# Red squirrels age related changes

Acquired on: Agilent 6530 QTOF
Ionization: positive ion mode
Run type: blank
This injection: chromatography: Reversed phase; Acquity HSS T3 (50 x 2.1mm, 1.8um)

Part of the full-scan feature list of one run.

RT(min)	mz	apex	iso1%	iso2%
0.35	158.962	3.1e3	-	-
0.48	141.006	3.6e3	-	-
0.49	143.998	6.1e3	-	-
0.49	188.918	4.6e3	-	-
0.49	81.521	3.4e3	-	-
0.49	105.474	5.6e3	-	-
0.49	213.967	3.4e3	-	-
0.49	302.900	3.1e3	-	-
0.50	129.980	2.1e4	-	-
0.50	344.877	2.1e4	-	-
0.50	130.967	1.4e4	-	-
0.50	88.953	7.1e3	-	-
0.50	474.836	5.8e3	-	-
0.50	218.914	4.7e3	-	-
0.50	171.992	4.1e3	-	-
0.50	588.815	3.8e3	-	-
0.51	458.857	1.7e4	26	25
0.51	117.998	1.6e4	-	-
0.51	442.880	1.5e4	35	39
0.51	114.988	1.2e4	-	-
0.51	97.485	1.1e4	-	-
0.51	142.035	9.5e3	-	-
0.51	414.885	8.3e3	35	57
0.51	572.838	7.2e3	45	41
0.51	160.994	4.4e3	-	-
0.51	528.862	3.9e3	-	-
0.51	369.925	3.9e3	-	-
0.51	118.500	3.2e3	-	-
0.52	312.921	1.9e4	-	-
0.52	398.906	1.4e4	41	62
0.52	128.018	1.4e4	18	-
0.52	66.020	1.3e4	12	15
0.52	68.983	1.1e4	-	-
0.52	184.962	9.7e3	-	-
0.52	266.017	9.6e3	-	-
0.52	183.964	8.9e3	-	-
0.52	353.947	5.7e3	-	-
0.52	314.922	5.6e3	-	-
0.52	156.014	5.6e3	-	-
0.52	556.861	5.0e3	-	-
0.52	426.907	4.4e3	-	-
0.52	230.965	3.6e3	-	-
0.52	423.956	3.3e3	-	-
0.52	286.924	3.2e3	-	-
0.53	267.014	9.1e3	22	-
0.53	268.947	8.4e3	31	51
0.53	382.929	6.7e3	-	-
0.53	284.926	6.4e3	-	-
0.53	384.926	5.9e3	-	-
0.53	115.086	5.7e3	-	-
0.53	383.930	3.9e3	-	-
0.54	133.097	2.0e4	-	-
0.54	146.165	1.1e4	-	-
0.54	116.071	8.7e3	-	-
0.54	130.085	6.9e3	-	-
0.54	203.223	2.0e4	14	-
0.54	64.016	1.6e4	-	-
0.54	152.947	1.6e4	-	-
0.54	266.928	1.1e4	-	-
0.54	402.902	8.9e3	-	-
0.54	250.951	8.3e3	-	-
0.54	470.891	5.7e3	-	-
0.54	418.881	4.1e3	-	-
0.54	380.906	3.1e3	-	-
0.55	408.921	1.9e4	-	-
0.55	204.957	1.7e4	15	-
0.55	340.933	1.3e4	-	-
0.55	220.935	1.1e4	-	-
0.55	356.910	1.0e4	-	-
0.55	304.896	1.0e4	-	-
0.55	492.885	9.2e3	-	-
0.55	155.079	5.8e3	-	-
0.55	274.943	5.4e3	-	-
0.55	508.861	3.6e3	-	-
0.56	174.938	1.4e4	-	-
0.56	258.900	1.3e4	-	-
0.56	498.902	1.3e4	-	-
0.56	122.925	1.1e4	-	-
0.56	106.951	1.1e4	-	-
0.56	294.939	9.5e3	-	-
0.56	310.914	7.4e3	-	-
0.56	169.095	5.0e3	-	-
0.56	462.863	4.1e3	-	-
0.57	177.062	8.3e3	-	-
0.57	488.876	3.9e3	-	-
0.57	572.846	3.7e3	-	-
0.58	191.077	1.6e4	-	-
0.58	218.920	1.1e4	-	-
0.58	381.024	9.9e3	-	-
0.58	234.895	7.1e3	-	-
0.58	460.966	5.8e3	-	-
0.58	403.007	5.7e3	-	-
0.58	396.996	4.3e3	-	-
0.58	207.050	4.1e3	-	-
0.61	222.866	5.5e3	-	-
0.62	112.895	1.5e4	-	-
0.62	114.892	8.6e3	-	-
0.62	224.865	4.6e3	-	-
0.62	248.870	3.3e3	-	-
0.64	76.058	1.8e4	-	-
0.64	227.102	1.4e4	-	-
0.64	454.940	4.4e3	-	-
0.65	90.036	7.7e3	-	-
0.65	416.983	7.4e3	-	-
0.65	145.025	4.2e3	-	-
0.66	432.957	5.0e3	-	-
0.66	418.978	3.3e3	-	-
0.67	739.053	4.2e3	-	-
0.67	755.027	3.7e3	-	-
0.68	673.109	1.1e4	27	8
0.68	695.090	6.7e3	27	-
0.68	711.063	6.3e3	32	21
0.68	717.073	5.3e3	-	-
0.68	733.046	4.9e3	31	25
0.69	689.083	8.3e3	-	-
0.69	347.212	8.0e3	-	-
0.69	375.014	1.2e4	-	-
0.69	527.062	3.7e3	-	-
0.69	432.972	3.1e3	-	-
0.70	140.063	1.3e4	-	-
0.70	55.052	1.0e4	-	-
0.70	148.089	8.9e3	-	-
0.70	214.010	7.3e3	-	-
0.70	132.984	6.0e3	-	-
0.71	987.183	3.9e3	42	-
0.72	651.132	1.8e4	27	-
0.72	236.995	1.0e4	-	-
0.72	163.114	4.9e3	-	-
0.73	667.104	1.4e4	25	16
0.73	551.068	8.8e3	-	-
0.73	529.088	8.1e3	-	-
0.73	981.178	6.9e3	43	30
0.73	567.043	5.4e3	23	15
0.74	332.056	2.1e4	-	-
0.74	965.205	9.8e3	36	16
0.74	523.072	4.1e3	-	-
0.74	429.023	3.6e3	-	-
0.75	959.196	1.3e4	37	22
0.75	975.164	3.8e3	40	36
0.76	125.985	4.3e3	-	-
0.77	160.060	1.7e4	-	-
0.77	937.206	4.9e3	35	24
0.78	189.087	1.6e4	-	-
0.78	623.136	1.3e4	27	10
0.78	915.226	5.1e3	40	16
0.79	247.092	7.2e3	-	-
0.79	166.027	5.6e3	17	-
0.79	607.156	3.7e3	42	57
0.81	187.068	4.4e3	-	-
0.82	296.104	4.7e3	-	-
0.83	160.132	1.8e4	12	-
0.83	147.079	6.8e3	-	-
0.83	930.191	4.5e3	37	18
0.84	235.092	1.6e4	13	-
0.84	113.023	4.0e3	-	-
0.84	135.004	1.3e4	-	-
0.84	219.019	5.4e3	-	-
0.85	91.038	5.2e3	-	-
0.85	638.101	3.8e3	33	15
0.86	259.094	1.9e4	-	-
0.86	205.030	3.8e3	-	-
0.86	170.031	3.6e3	-	-
0.86	168.007	3.4e3	-	-
0.86	190.084	3.3e3	-	-
0.87	174.014	5.5e3	-	-
0.87	281.076	4.7e3	-	-
0.87	148.051	4.6e3	-	-
0.89	140.067	9.7e3	-	-
0.89	254.125	4.1e3	-	-
0.90	55.054	1.3e4	-	-
0.90	192.033	1.0e4	10	12
0.93	186.112	1.5e4	13	-
0.93	189.119	6.5e3	-	-
0.93	269.121	5.1e3	-	-
0.93	156.076	4.4e3	-	-
0.94	148.095	1.3e4	11	-
0.94	203.137	6.3e3	-	-
0.94	348.071	2.1e4	-	-
0.94	203.139	6.2e3	-	-
0.94	267.059	6.1e3	-	-
0.94	828.468	5.7e3	49	-
0.94	245.077	3.3e3	-	-
0.94	208.123	3.1e3	-	-
0.95	207.874	7.2e3	19	-
0.95	86.096	3.3e3	-	-
0.96	288.202	1.0e4	18	-
0.96	174.998	1.0e4	-	-
0.96	158.117	1.0e4	-	-
0.96	84.080	4.9e3	-	-
0.97	175.112	4.2e3	-	-
0.98	205.033	6.2e3	-	-
0.99	349.056	9.0e3	-	-
0.99	172.041	6.9e3	-	-
0.99	346.010	6.7e3	21	-
0.99	91.039	4.1e3	-	-
0.99	147.108	3.4e3	-	-
0.99	303.032	3.3e3	-	-
0.99	110.012	5.7e3	-	-
0.99	177.087	4.8e3	-	-
0.99	56.050	4.1e3	-	-
